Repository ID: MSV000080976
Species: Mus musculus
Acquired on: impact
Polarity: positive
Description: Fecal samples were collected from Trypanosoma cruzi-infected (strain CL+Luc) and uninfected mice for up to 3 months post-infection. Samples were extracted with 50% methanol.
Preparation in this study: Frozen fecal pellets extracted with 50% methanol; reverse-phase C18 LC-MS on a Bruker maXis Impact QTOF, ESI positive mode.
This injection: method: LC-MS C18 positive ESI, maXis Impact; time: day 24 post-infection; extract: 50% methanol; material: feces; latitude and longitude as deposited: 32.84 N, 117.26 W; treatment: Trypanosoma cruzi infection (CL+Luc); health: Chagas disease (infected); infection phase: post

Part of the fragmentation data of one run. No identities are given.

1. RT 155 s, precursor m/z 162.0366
```
moz:145.0540 i:8
moz:144.0497 i:64
moz:134.0649 i:39
moz:133.0564 i:9
moz:117.0602 i:10
moz:116.0546 i:100
moz:107.0549 i:10
moz:106.0709 i:7
moz:105.0510 i:5
moz:89.0445 i:39
```

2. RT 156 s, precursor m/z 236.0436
```
moz:220.0309 i:13
moz:210.0475 i:11
moz:202.0215 i:10
moz:178.0542 i:23
moz:176.0752 i:9
moz:162.0601 i:100
moz:161.0524 i:36
moz:144.0497 i:17
moz:134.0645 i:14
moz:133.0576 i:20
```

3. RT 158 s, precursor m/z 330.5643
```
moz:282.0320 i:37
moz:264.0217 i:18
moz:256.0529 i:11
moz:246.0112 i:9
moz:238.0426 i:13
moz:220.0322 i:10
moz:208.0645 i:9
moz:202.0221 i:8
moz:163.0627 i:9
moz:162.0598 i:100
```

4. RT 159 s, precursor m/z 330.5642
```
moz:282.0321 i:38
moz:264.0221 i:19
moz:256.0529 i:12
moz:246.0114 i:8
moz:238.0427 i:13
moz:220.0322 i:10
moz:208.0647 i:9
moz:202.0222 i:8
moz:163.0630 i:10
moz:162.0600 i:100
```

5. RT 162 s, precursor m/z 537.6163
```
moz:471.0744 i:20
moz:454.0666 i:18
moz:453.0633 i:73
moz:282.0320 i:51
moz:264.0217 i:22
moz:246.0113 i:9
moz:208.0649 i:62
moz:190.0546 i:29
moz:163.0627 i:11
moz:162.0600 i:100
```

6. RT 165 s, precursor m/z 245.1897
```
moz:238.0429 i:23
moz:236.0285 i:10
moz:228.0583 i:13
moz:220.0320 i:19
moz:210.0482 i:22
moz:202.0217 i:12
moz:192.0377 i:12
moz:162.0598 i:100
moz:144.0493 i:14
moz:86.1024 i:17
```

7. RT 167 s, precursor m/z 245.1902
```
moz:238.0424 i:22
moz:220.0327 i:14
moz:218.0165 i:12
moz:210.0493 i:24
moz:202.0213 i:13
moz:192.0376 i:15
moz:162.0596 i:100
moz:155.1231 i:15
moz:144.0484 i:14
moz:86.1024 i:28
```

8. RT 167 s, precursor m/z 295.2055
```
moz:279.1805 i:8
moz:278.1783 i:55
moz:252.0490 i:10
moz:226.0514 i:11
moz:208.0597 i:8
moz:207.1240 i:10
moz:206.1220 i:100
moz:162.0619 i:9
moz:149.0652 i:14
moz:107.0542 i:62
```

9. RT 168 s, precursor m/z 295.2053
```
moz:278.1789 i:57
moz:252.0504 i:14
moz:207.1252 i:13
moz:206.1214 i:100
moz:161.1122 i:11
moz:150.0820 i:24
moz:149.0639 i:12
moz:136.0803 i:15
moz:107.0543 i:70
moz:102.0970 i:16
```

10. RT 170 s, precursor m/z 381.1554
```
moz:364.1888 i:11
moz:286.0962 i:13
moz:260.1053 i:12
moz:246.1014 i:9
moz:240.0896 i:6
moz:235.1302 i:15
moz:234.1277 i:100
moz:216.0923 i:31
moz:162.0593 i:6
moz:110.0765 i:8
```

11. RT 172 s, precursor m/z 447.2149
```
moz:359.1141 i:6
moz:311.0941 i:8
moz:178.0633 i:13
moz:177.0594 i:100
moz:175.0438 i:13
moz:162.0600 i:4
moz:149.0661 i:4
moz:146.0353 i:5
moz:145.0334 i:35
moz:117.0379 i:3
```

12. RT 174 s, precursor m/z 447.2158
```
moz:311.0944 i:11
moz:264.0207 i:6
moz:178.0638 i:15
moz:177.0590 i:100
moz:175.0432 i:10
moz:162.0590 i:11
moz:145.0328 i:28
moz:129.1071 i:7
moz:116.0756 i:8
moz:84.0873 i:9
```

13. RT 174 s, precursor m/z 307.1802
```
moz:307.1792 i:15
moz:305.1580 i:9
moz:221.0480 i:27
moz:203.0372 i:24
moz:170.1007 i:21
moz:146.0316 i:8
moz:137.0649 i:35
moz:128.0751 i:8
moz:112.0916 i:84
moz:70.0720 i:100
```

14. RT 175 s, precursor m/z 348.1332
```
moz:348.1335 i:81
moz:331.1272 i:12
moz:330.1222 i:100
moz:248.1432 i:27
moz:244.1118 i:43
moz:176.0744 i:8
moz:155.0883 i:6
moz:132.0497 i:55
moz:129.1078 i:8
moz:105.0631 i:7
```

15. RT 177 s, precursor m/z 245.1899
```
moz:202.0212 i:10
moz:187.0987 i:15
moz:178.1400 i:11
moz:162.0592 i:19
moz:146.0657 i:9
moz:140.0746 i:9
moz:140.0577 i:12
moz:132.0517 i:9
moz:86.1029 i:100
moz:84.0866 i:11
```

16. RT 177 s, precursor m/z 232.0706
```
moz:220.0323 i:15
moz:168.0847 i:30
moz:158.1013 i:100
moz:157.0919 i:23
moz:156.0849 i:16
moz:146.0651 i:37
moz:143.0781 i:40
moz:132.0495 i:31
moz:130.0704 i:20
moz:105.0613 i:20
```

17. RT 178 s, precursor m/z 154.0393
```
moz:147.0665 i:4
moz:146.0655 i:60
moz:145.0565 i:12
moz:130.0749 i:9
moz:129.0574 i:13
moz:128.0545 i:100
moz:117.0628 i:8
```

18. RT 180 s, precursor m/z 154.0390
```
moz:146.0646 i:85
moz:145.0563 i:5
moz:132.0489 i:4
moz:130.0695 i:8
moz:129.0539 i:14
moz:128.0544 i:100
moz:117.0615 i:6
moz:116.0554 i:6
moz:105.0515 i:4
moz:56.9729 i:4
```

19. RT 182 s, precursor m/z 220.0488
```
moz:202.0208 i:36
moz:184.0118 i:15
moz:162.0596 i:15
moz:147.0686 i:7
moz:146.0651 i:100
moz:145.0582 i:12
moz:132.0481 i:9
moz:130.0706 i:6
moz:128.0544 i:31
moz:117.0611 i:10
```

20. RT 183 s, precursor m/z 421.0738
```
moz:284.0493 i:11
moz:267.0412 i:13
moz:266.0378 i:100
moz:248.0275 i:55
moz:240.0595 i:13
moz:238.0424 i:13
moz:230.0454 i:13
moz:230.0165 i:16
moz:222.0472 i:10
moz:146.0656 i:14
```

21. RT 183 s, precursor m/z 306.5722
```
moz:266.0381 i:33
moz:248.0267 i:16
moz:240.0582 i:11
moz:238.0423 i:21
moz:222.0463 i:10
moz:220.0321 i:17
moz:202.0218 i:13
moz:147.0682 i:9
moz:146.0651 i:100
moz:128.0541 i:9
```

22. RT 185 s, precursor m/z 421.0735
```
moz:339.2315 i:17
moz:276.2004 i:13
moz:267.0400 i:13
moz:266.0370 i:100
moz:248.0275 i:55
moz:240.0589 i:15
moz:238.0416 i:13
moz:230.0164 i:26
moz:220.0353 i:16
moz:146.0647 i:14
```

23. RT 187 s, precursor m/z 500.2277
```
moz:498.3159 i:22
moz:497.3145 i:21
moz:378.2642 i:10
moz:377.2597 i:24
moz:309.1722 i:47
moz:230.1419 i:16
moz:215.0519 i:11
moz:214.0521 i:100
moz:212.1342 i:11
moz:146.0670 i:12
```

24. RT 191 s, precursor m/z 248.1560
```
moz:226.0982 i:15
moz:225.0949 i:100
moz:210.0706 i:14
moz:155.1232 i:60
moz:131.0546 i:13
moz:113.0758 i:13
moz:112.1174 i:23
moz:107.0547 i:15
moz:91.0603 i:11
moz:84.0866 i:12
```

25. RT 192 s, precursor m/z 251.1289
```
moz:226.0989 i:100
moz:225.0955 i:96
moz:211.0759 i:22
moz:210.0717 i:18
moz:156.1277 i:39
moz:155.1229 i:94
moz:131.0549 i:28
moz:112.1174 i:48
moz:107.0552 i:38
moz:84.0870 i:43
```

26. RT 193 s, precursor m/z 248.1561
```
moz:226.0981 i:15
moz:225.0951 i:100
moz:210.0716 i:16
moz:155.1227 i:59
moz:131.0545 i:12
moz:113.0760 i:13
moz:112.1175 i:21
moz:107.0544 i:12
moz:91.0602 i:11
moz:84.0872 i:15
```

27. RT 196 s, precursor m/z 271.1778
```
moz:206.1214 i:13
moz:191.0749 i:40
moz:165.0956 i:20
moz:163.0803 i:24
moz:155.1232 i:47
moz:150.0726 i:53
moz:135.0492 i:20
moz:112.1173 i:34
moz:107.0548 i:100
moz:84.0865 i:12
```

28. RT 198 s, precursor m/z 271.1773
```
moz:206.1227 i:12
moz:191.0754 i:54
moz:165.0966 i:22
moz:163.0798 i:21
moz:155.1239 i:56
moz:150.0728 i:51
moz:135.0489 i:17
moz:112.1177 i:38
moz:107.0546 i:100
moz:84.0870 i:19
```

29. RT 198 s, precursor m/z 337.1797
```
moz:207.0682 i:11
moz:196.0994 i:12
moz:178.0911 i:100
moz:175.0812 i:7
moz:162.0607 i:26
moz:138.0959 i:21
moz:133.0897 i:8
moz:132.0863 i:84
moz:120.0855 i:8
moz:105.0762 i:10
```

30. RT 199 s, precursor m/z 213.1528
```
moz:149.1371 i:6
moz:136.1246 i:5
moz:135.1219 i:100
moz:133.1059 i:10
moz:107.0912 i:18
moz:105.0497 i:6
moz:97.0709 i:5
moz:93.0759 i:31
moz:91.0609 i:9
moz:79.0606 i:15
```

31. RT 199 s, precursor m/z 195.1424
```
moz:136.1260 i:13
moz:135.1221 i:100
moz:133.1065 i:12
moz:107.0913 i:20
moz:107.0538 i:8
moz:105.0758 i:8
moz:105.0504 i:10
moz:93.0755 i:32
moz:91.0599 i:12
moz:79.0599 i:21
```

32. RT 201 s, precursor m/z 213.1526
```
moz:149.1380 i:12
moz:136.1245 i:10
moz:135.1218 i:100
moz:133.1059 i:14
moz:107.0910 i:20
moz:105.0490 i:8
moz:93.0754 i:26
moz:91.0604 i:11
moz:83.0545 i:8
moz:79.0602 i:21
```

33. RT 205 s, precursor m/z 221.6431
```
moz:206.1218 i:22
moz:163.0644 i:8
moz:162.0599 i:60
moz:148.0442 i:7
moz:144.0494 i:15
moz:134.0651 i:8
moz:121.0714 i:7
moz:108.0574 i:6
moz:107.0547 i:100
moz:105.0498 i:6
```

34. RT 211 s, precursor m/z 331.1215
```
moz:295.1016 i:9
moz:283.1266 i:7
moz:259.1207 i:5
moz:170.0864 i:6
moz:161.0646 i:33
moz:152.0741 i:11
moz:150.0689 i:9
moz:149.0644 i:100
moz:123.0490 i:38
moz:121.0690 i:7
```

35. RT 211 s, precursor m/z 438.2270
```
moz:294.2207 i:25
moz:277.1953 i:26
moz:245.1532 i:34
moz:206.1218 i:96
moz:205.1375 i:14
moz:204.1064 i:18
moz:147.0488 i:42
moz:132.0703 i:100
moz:86.1022 i:20
moz:86.0660 i:16
```

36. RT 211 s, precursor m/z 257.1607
```
moz:251.0731 i:71
moz:247.0878 i:26
moz:234.9547 i:24
moz:225.0954 i:98
moz:155.1224 i:100
moz:135.0485 i:26
moz:129.1427 i:26
moz:112.1178 i:65
moz:107.0546 i:30
moz:84.0868 i:24
```

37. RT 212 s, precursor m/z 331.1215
```
moz:295.1017 i:9
moz:170.0853 i:12
moz:165.0591 i:9
moz:161.0644 i:28
moz:152.0753 i:34
moz:150.0675 i:6
moz:149.0650 i:100
moz:137.0630 i:5
moz:123.0497 i:33
moz:121.0705 i:8
```

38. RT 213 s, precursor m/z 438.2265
```
moz:422.1659 i:22
moz:323.0949 i:74
moz:294.2214 i:24
moz:277.1974 i:26
moz:256.0645 i:18
moz:206.1224 i:100
moz:204.1066 i:40
moz:201.0596 i:44
moz:147.0493 i:79
moz:132.0710 i:23
```

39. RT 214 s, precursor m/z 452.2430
```
moz:260.1731 i:3
moz:259.1695 i:20
moz:241.1607 i:6
moz:239.1802 i:5
moz:213.1655 i:8
moz:156.0710 i:10
moz:147.0901 i:8
moz:146.0864 i:100
moz:100.0813 i:33
moz:86.1021 i:6
```

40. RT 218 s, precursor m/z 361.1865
```
moz:361.1865 i:85
moz:303.1793 i:4
moz:290.1669 i:10
moz:289.1653 i:100
moz:149.0639 i:3
moz:147.1198 i:3
moz:137.0642 i:7
moz:133.1052 i:4
moz:130.0740 i:3
moz:110.0777 i:3
```

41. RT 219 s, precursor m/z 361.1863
```
moz:361.1872 i:100
moz:290.1690 i:10
moz:289.1667 i:92
moz:193.1619 i:10
moz:137.0640 i:9
moz:135.1210 i:9
moz:130.0716 i:9
moz:120.0867 i:14
moz:86.1021 i:13
moz:84.0864 i:10
```

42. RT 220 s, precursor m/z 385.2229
```
moz:385.2236 i:100
moz:383.2111 i:41
moz:363.1256 i:11
moz:275.0978 i:9
moz:265.0862 i:8
moz:182.0557 i:12
moz:177.0555 i:8
moz:156.0809 i:12
moz:147.1212 i:10
moz:110.0766 i:22
```

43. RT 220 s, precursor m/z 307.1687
```
moz:228.0528 i:6
moz:166.0908 i:12
moz:165.0782 i:9
moz:164.0759 i:100
moz:152.0763 i:12
moz:138.0963 i:50
moz:137.0835 i:9
moz:136.0810 i:74
moz:126.0969 i:14
moz:124.0798 i:12
```

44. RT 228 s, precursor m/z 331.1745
```
moz:331.1734 i:100
moz:287.2050 i:16
moz:269.1949 i:26
moz:260.1573 i:11
moz:259.1558 i:82
moz:251.1845 i:14
moz:241.1997 i:14
moz:211.1520 i:8
moz:137.1026 i:12
moz:109.1056 i:9
```

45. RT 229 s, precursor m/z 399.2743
```
moz:399.2732 i:100
moz:397.2596 i:64
moz:397.1873 i:13
moz:381.1927 i:9
moz:309.0880 i:14
moz:285.1035 i:10
moz:260.0402 i:11
moz:216.0556 i:12
moz:122.0741 i:10
moz:110.0746 i:10
```

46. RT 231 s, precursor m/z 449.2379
```
moz:449.2407 i:95
moz:378.2209 i:26
moz:377.2184 i:100
moz:377.1354 i:4
moz:308.1154 i:5
moz:180.1021 i:4
moz:156.0712 i:3
moz:146.0847 i:5
moz:145.1076 i:3
moz:120.0845 i:3
```

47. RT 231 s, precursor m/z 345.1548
```
moz:345.1540 i:81
moz:309.0914 i:15
moz:279.1308 i:9
moz:273.1340 i:100
moz:225.0676 i:9
moz:166.0911 i:9
moz:119.0919 i:11
moz:110.0743 i:9
moz:107.0904 i:8
moz:107.0550 i:11
```

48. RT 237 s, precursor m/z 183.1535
```
moz:174.9896 i:11
moz:171.0384 i:6
moz:156.9823 i:9
moz:140.9650 i:6
moz:136.0814 i:21
moz:135.0041 i:5
moz:113.9711 i:7
moz:97.9744 i:8
moz:79.0605 i:8
moz:72.0869 i:100
```

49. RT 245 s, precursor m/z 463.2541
```
moz:463.2545 i:100
moz:461.2995 i:7
moz:392.2372 i:22
moz:391.2334 i:86
moz:344.1771 i:8
moz:156.0817 i:18
moz:150.0619 i:7
moz:146.0871 i:8
moz:133.0365 i:6
moz:110.0771 i:16
```

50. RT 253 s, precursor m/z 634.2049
```
moz:555.2511 i:3
moz:554.2481 i:8
moz:538.2354 i:9
moz:537.2402 i:33
moz:536.2372 i:100
moz:535.2254 i:3
moz:534.2219 i:15
moz:522.2455 i:4
moz:518.2250 i:4
moz:345.1491 i:9
```

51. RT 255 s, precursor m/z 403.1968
```
moz:403.1963 i:91
moz:357.1904 i:2
moz:357.1580 i:4
moz:345.1910 i:10
moz:332.1788 i:16
moz:331.1760 i:100
moz:273.1726 i:9
moz:273.1387 i:3
moz:202.0885 i:2
moz:157.1049 i:2
```

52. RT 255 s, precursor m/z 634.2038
```
moz:554.2458 i:9
moz:538.2387 i:7
moz:537.2402 i:31
moz:536.2375 i:100
moz:535.2248 i:3
moz:534.2207 i:13
moz:522.2493 i:3
moz:518.2269 i:3
moz:500.2172 i:3
moz:345.1490 i:19
```

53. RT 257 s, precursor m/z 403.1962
```
moz:403.1965 i:87
moz:401.2885 i:2
moz:400.2789 i:2
moz:357.1900 i:2
moz:345.1922 i:6
moz:333.1741 i:3
moz:332.1786 i:14
moz:331.1757 i:100
moz:273.1727 i:11
moz:273.1382 i:3
```

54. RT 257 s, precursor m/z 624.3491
```
moz:622.0316 i:8
moz:592.3211 i:11
moz:591.3195 i:33
moz:469.2541 i:7
moz:468.2491 i:36
moz:467.2424 i:65
moz:466.2363 i:100
moz:373.1784 i:9
moz:344.1756 i:9
moz:343.1679 i:12
```

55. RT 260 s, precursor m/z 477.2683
```
moz:477.2689 i:100
moz:451.1697 i:4
moz:433.1613 i:3
moz:406.2507 i:16
moz:405.2486 i:70
moz:369.1976 i:7
moz:352.1862 i:3
moz:351.1876 i:8
moz:247.0891 i:5
moz:85.0346 i:3
```

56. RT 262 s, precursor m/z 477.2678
```
moz:477.2687 i:100
moz:451.1702 i:3
moz:406.2522 i:17
moz:405.2477 i:73
moz:369.1980 i:6
moz:352.1938 i:2
moz:351.1861 i:9
moz:333.1754 i:3
moz:229.0770 i:3
moz:137.0643 i:3
```

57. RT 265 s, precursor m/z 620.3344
```
moz:591.3209 i:43
moz:520.2712 i:27
moz:484.2502 i:25
moz:472.2822 i:45
moz:467.2425 i:47
moz:466.2369 i:100
moz:454.2727 i:58
moz:373.1788 i:42
moz:277.1949 i:63
moz:206.1217 i:77
```

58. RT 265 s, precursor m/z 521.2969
```
moz:521.2965 i:100
moz:519.2900 i:4
moz:451.2835 i:2
moz:450.2799 i:12
moz:449.2752 i:53
moz:378.1566 i:6
moz:329.0648 i:2
moz:243.0903 i:2
moz:180.1082 i:2
moz:126.0274 i:2
```

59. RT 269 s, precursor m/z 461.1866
```
moz:461.1868 i:100
moz:459.2862 i:15
moz:459.2384 i:15
moz:393.6626 i:14
moz:384.1555 i:16
moz:373.1483 i:19
moz:372.1563 i:16
moz:364.1440 i:15
moz:304.1945 i:29
moz:137.0640 i:20
```

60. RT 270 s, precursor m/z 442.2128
```
moz:439.2473 i:15
moz:439.1840 i:15
moz:375.2379 i:53
moz:323.0936 i:42
moz:315.1720 i:17
moz:287.1641 i:22
moz:267.1722 i:25
moz:250.1477 i:46
moz:177.0592 i:46
moz:137.0650 i:100
```

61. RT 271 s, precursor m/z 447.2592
```
moz:447.2595 i:94
moz:445.2626 i:5
moz:376.2419 i:20
moz:375.2385 i:100
moz:351.1880 i:5
moz:156.0811 i:3
moz:140.1128 i:3
moz:137.0657 i:3
moz:136.0668 i:4
moz:110.0771 i:3
```

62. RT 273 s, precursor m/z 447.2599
```
moz:447.2594 i:98
moz:445.2607 i:4
moz:376.2414 i:24
moz:375.2393 i:100
moz:369.1973 i:3
moz:351.1891 i:5
moz:156.0822 i:3
moz:136.0664 i:3
moz:124.0811 i:3
moz:110.0775 i:3
```

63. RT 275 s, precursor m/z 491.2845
```
moz:491.2850 i:100
moz:489.3206 i:4
moz:489.2875 i:3
moz:421.2694 i:4
moz:420.2688 i:18
moz:419.2637 i:74
moz:387.2083 i:3
moz:369.1966 i:10
moz:351.1854 i:9
moz:247.0892 i:3
```

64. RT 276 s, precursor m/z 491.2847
```
moz:491.2851 i:100
moz:489.3187 i:3
moz:421.2715 i:4
moz:420.2679 i:19
moz:419.2639 i:84
moz:369.1966 i:6
moz:367.1325 i:2
moz:351.1875 i:6
moz:349.1727 i:3
moz:333.1786 i:2
```

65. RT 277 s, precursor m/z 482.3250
```
moz:482.3234 i:16
moz:360.1677 i:18
moz:359.1627 i:100
moz:358.1564 i:32
moz:331.1682 i:28
moz:330.1597 i:7
moz:299.1447 i:10
moz:271.1478 i:9
moz:156.0819 i:25
moz:110.0773 i:17
```

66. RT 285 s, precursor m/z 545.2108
```
moz:545.2111 i:39
moz:543.3246 i:31
moz:528.2050 i:22
moz:527.2014 i:70
moz:447.2453 i:34
moz:445.2275 i:18
moz:429.2339 i:52
moz:411.2211 i:48
moz:409.1858 i:24
moz:355.2663 i:100
```

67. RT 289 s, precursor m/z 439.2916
```
moz:439.2891 i:26
moz:379.2159 i:21
moz:308.0713 i:20
moz:277.1841 i:83
moz:249.1886 i:22
moz:137.0646 i:66
moz:131.0753 i:95
moz:123.0496 i:100
moz:103.0808 i:25
moz:85.0346 i:73
```

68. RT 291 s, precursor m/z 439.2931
```
moz:351.0900 i:42
moz:308.0714 i:38
moz:277.1824 i:33
moz:250.1440 i:10
moz:177.0592 i:15
moz:137.0650 i:100
moz:131.0747 i:64
moz:123.0487 i:43
moz:103.0809 i:19
moz:85.0349 i:19
```

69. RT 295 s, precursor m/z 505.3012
```
moz:505.3004 i:100
moz:503.3029 i:4
moz:448.3026 i:2
moz:447.2942 i:5
moz:434.2839 i:11
moz:433.2794 i:50
moz:356.2684 i:2
moz:355.2679 i:6
moz:199.1534 i:2
moz:149.1033 i:2
```

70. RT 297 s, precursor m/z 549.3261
```
moz:549.3270 i:100
moz:547.3619 i:18
moz:546.3463 i:3
moz:478.3078 i:10
moz:477.3052 i:36
moz:473.3257 i:3
moz:455.3151 i:8
moz:430.3039 i:3
moz:417.3417 i:3
moz:381.3185 i:8
```

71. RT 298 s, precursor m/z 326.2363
```
moz:324.2357 i:100
moz:177.1327 i:6
moz:159.1211 i:8
moz:149.1370 i:5
moz:135.1222 i:9
moz:133.1061 i:10
moz:132.1067 i:10
moz:107.0906 i:7
moz:93.0765 i:6
moz:86.1020 i:13
```

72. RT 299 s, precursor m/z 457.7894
```
moz:447.2415 i:13
moz:431.2684 i:12
moz:429.2328 i:11
moz:413.2575 i:8
moz:390.2590 i:12
moz:389.2539 i:100
moz:355.2654 i:17
moz:159.1199 i:9
moz:149.0999 i:23
moz:145.1049 i:8
```

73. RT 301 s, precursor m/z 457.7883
```
moz:447.2420 i:15
moz:431.2679 i:9
moz:390.2546 i:12
moz:389.2529 i:100
moz:355.2656 i:15
moz:189.1304 i:8
moz:159.1218 i:12
moz:149.1010 i:26
moz:145.1058 i:7
moz:135.1226 i:10
```

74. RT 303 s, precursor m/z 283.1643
```
moz:233.1334 i:19
moz:224.1291 i:100
moz:215.1242 i:74
moz:206.1183 i:53
moz:200.1175 i:20
moz:197.1130 i:19
moz:187.1102 i:22
moz:159.1216 i:27
moz:145.1059 i:18
moz:105.0758 i:19
```

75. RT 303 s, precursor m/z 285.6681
```
moz:233.1329 i:31
moz:224.1289 i:100
moz:215.1237 i:70
moz:206.1179 i:45
moz:200.1176 i:15
moz:197.1131 i:16
moz:187.1113 i:14
moz:161.1374 i:12
moz:159.1212 i:13
moz:105.0748 i:12
```

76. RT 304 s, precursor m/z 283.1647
```
moz:269.1088 i:16
moz:233.1332 i:24
moz:224.1289 i:100
moz:215.1232 i:75
moz:206.1197 i:43
moz:200.1183 i:26
moz:197.1138 i:24
moz:187.1111 i:16
moz:159.1211 i:23
moz:145.1065 i:16
```

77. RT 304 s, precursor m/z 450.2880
```
moz:450.2860 i:100
moz:447.2433 i:88
moz:445.2287 i:55
moz:429.2326 i:50
moz:427.2155 i:26
moz:355.2668 i:43
moz:159.1222 i:51
moz:145.1058 i:35
moz:119.0910 i:32
moz:85.0345 i:30
```

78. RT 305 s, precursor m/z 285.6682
```
moz:233.1339 i:34
moz:224.1289 i:100
moz:215.1238 i:69
moz:206.1183 i:43
moz:200.1174 i:17
moz:197.1128 i:18
moz:187.1103 i:14
moz:159.1216 i:14
moz:107.0907 i:12
moz:105.0750 i:17
```

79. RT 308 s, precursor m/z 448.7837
```
moz:447.2447 i:100
moz:446.7842 i:7
moz:446.2792 i:10
moz:445.2274 i:11
moz:430.2365 i:10
moz:429.2342 i:33
moz:411.2261 i:8
moz:355.2656 i:28
moz:161.1366 i:7
moz:159.1223 i:14
```

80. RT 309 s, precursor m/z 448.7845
```
moz:447.2439 i:100
moz:430.2365 i:10
moz:429.2321 i:33
moz:411.2248 i:11
moz:356.2710 i:10
moz:355.2662 i:32
moz:159.1220 i:13
moz:147.1224 i:8
moz:140.1114 i:9
moz:124.0808 i:9
```

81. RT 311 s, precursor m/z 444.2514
```
moz:444.2500 i:18
moz:279.1736 i:10
moz:252.1818 i:8
moz:251.1789 i:50
moz:235.1481 i:8
moz:207.1533 i:19
moz:140.1114 i:13
moz:139.0997 i:11
moz:138.0964 i:100
moz:122.0647 i:19
```

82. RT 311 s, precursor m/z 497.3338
```
moz:495.2964 i:15
moz:466.2523 i:14
moz:465.2560 i:15
moz:383.2978 i:14
moz:355.2640 i:16
moz:337.2531 i:14
moz:189.1322 i:22
moz:149.1015 i:34
moz:131.0749 i:100
moz:103.0805 i:33
```

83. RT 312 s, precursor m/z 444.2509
```
moz:444.2506 i:25
moz:279.1729 i:7
moz:252.1823 i:8
moz:251.1794 i:50
moz:235.1485 i:10
moz:207.1539 i:13
moz:140.1120 i:12
moz:139.0993 i:9
moz:138.0962 i:100
moz:122.0654 i:21
```

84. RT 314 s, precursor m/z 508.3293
```
moz:505.3184 i:34
moz:413.2690 i:38
moz:390.2270 i:25
moz:344.2269 i:45
moz:330.2059 i:26
moz:313.2047 i:27
moz:312.1992 i:100
moz:287.1684 i:56
moz:258.1888 i:37
moz:245.1589 i:44
```

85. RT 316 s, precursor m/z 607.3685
```
moz:607.3667 i:100
moz:605.3802 i:3
moz:583.2255 i:3
moz:569.2490 i:4
moz:565.2132 i:5
moz:536.3532 i:5
moz:535.3503 i:11
moz:485.2581 i:7
moz:467.2487 i:4
moz:166.0910 i:4
```

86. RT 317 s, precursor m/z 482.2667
```
moz:354.2066 i:11
moz:353.2035 i:61
moz:336.1963 i:16
moz:335.1930 i:100
moz:317.1827 i:26
moz:289.1953 i:14
moz:245.1682 i:4
moz:188.1480 i:7
moz:176.1117 i:16
moz:158.1010 i:7
```

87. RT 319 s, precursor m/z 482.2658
```
moz:354.2054 i:10
moz:353.2032 i:64
moz:336.1951 i:17
moz:335.1925 i:100
moz:318.1847 i:5
moz:317.1825 i:25
moz:289.1946 i:7
moz:241.1569 i:6
moz:188.1486 i:3
moz:176.1118 i:8
```

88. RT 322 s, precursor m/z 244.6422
```
moz:224.1294 i:100
moz:206.1191 i:54
moz:183.0910 i:34
moz:170.0825 i:67
moz:131.0898 i:45
moz:119.0901 i:39
moz:107.0910 i:51
moz:105.0758 i:65
moz:97.9729 i:42
moz:91.0596 i:41
```

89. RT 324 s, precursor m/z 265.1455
```
moz:265.1464 i:14
moz:233.1358 i:35
moz:224.1297 i:100
moz:215.1236 i:33
moz:206.1171 i:35
moz:196.0966 i:15
moz:170.0829 i:48
moz:169.0757 i:17
moz:107.0914 i:19
moz:105.0753 i:17
```

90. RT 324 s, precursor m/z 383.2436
```
moz:383.2437 i:100
moz:367.3336 i:31
moz:365.3196 i:14
moz:363.3043 i:42
moz:350.3086 i:54
moz:346.2778 i:48
moz:292.2311 i:20
moz:275.2050 i:26
moz:163.0791 i:25
moz:151.0802 i:33
```

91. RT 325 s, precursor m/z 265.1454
```
moz:233.1344 i:28
moz:224.1297 i:100
moz:215.1248 i:25
moz:206.1180 i:36
moz:196.0969 i:17
moz:169.0752 i:20
moz:131.0902 i:20
moz:107.0904 i:19
moz:105.0751 i:25
moz:97.9733 i:23
```

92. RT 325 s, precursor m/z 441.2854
```
moz:441.2852 i:86
moz:354.2061 i:11
moz:353.2039 i:55
moz:337.1985 i:5
moz:336.1960 i:15
moz:335.1927 i:100
moz:333.1722 i:4
moz:318.1845 i:3
moz:317.1821 i:23
moz:149.1003 i:9
```

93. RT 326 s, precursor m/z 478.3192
```
moz:478.3207 i:38
moz:475.2885 i:11
moz:354.2079 i:9
moz:353.2040 i:56
moz:336.1968 i:11
moz:335.1930 i:100
moz:317.1822 i:29
moz:149.1010 i:7
moz:145.1070 i:6
moz:85.0343 i:8
```

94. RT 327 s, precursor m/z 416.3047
```
moz:416.3034 i:100
moz:397.3126 i:34
moz:335.1918 i:19
moz:325.2053 i:22
moz:297.2119 i:21
moz:259.1927 i:37
moz:177.1685 i:22
moz:145.1064 i:20
moz:144.1056 i:20
moz:85.0344 i:77
```

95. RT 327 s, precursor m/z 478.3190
```
moz:478.3204 i:24
moz:475.2915 i:8
moz:354.2059 i:10
moz:353.2041 i:75
moz:336.1953 i:16
moz:335.1932 i:100
moz:317.1827 i:23
moz:149.1006 i:6
moz:123.0500 i:7
moz:85.0346 i:10
```

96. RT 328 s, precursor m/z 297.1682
```
moz:232.1361 i:11
moz:203.1158 i:35
moz:174.0957 i:29
moz:163.0804 i:8
moz:154.0798 i:21
moz:145.0756 i:8
moz:134.0645 i:8
moz:133.0563 i:6
moz:124.0528 i:8
moz:123.0491 i:100
```

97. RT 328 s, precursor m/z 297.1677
```
moz:249.1040 i:10
moz:232.1356 i:13
moz:203.1163 i:34
moz:191.0652 i:9
moz:174.0959 i:28
moz:154.0804 i:22
moz:153.0713 i:10
moz:137.0646 i:10
moz:134.0650 i:9
moz:123.0492 i:100
```

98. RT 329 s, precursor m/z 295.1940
```
moz:249.1036 i:9
moz:232.1363 i:8
moz:203.1158 i:28
moz:191.0622 i:10
moz:174.0961 i:35
moz:154.0822 i:15
moz:153.0715 i:9
moz:133.0572 i:8
moz:123.0492 i:100
moz:121.1070 i:8
```

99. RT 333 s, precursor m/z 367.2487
```
moz:367.2490 i:100
moz:365.2697 i:11
moz:365.2323 i:10
moz:334.3088 i:6
moz:332.2947 i:4
moz:330.2854 i:4
moz:145.1052 i:5
moz:133.1074 i:7
moz:85.0343 i:5
moz:81.0740 i:5
```

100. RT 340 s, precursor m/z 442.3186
```
moz:442.3177 i:100
moz:335.1923 i:19
moz:249.1882 i:38
moz:213.1685 i:13
moz:149.1004 i:22
moz:147.1219 i:15
moz:144.1065 i:14
moz:137.1001 i:14
moz:121.1054 i:22
moz:85.0346 i:45
```
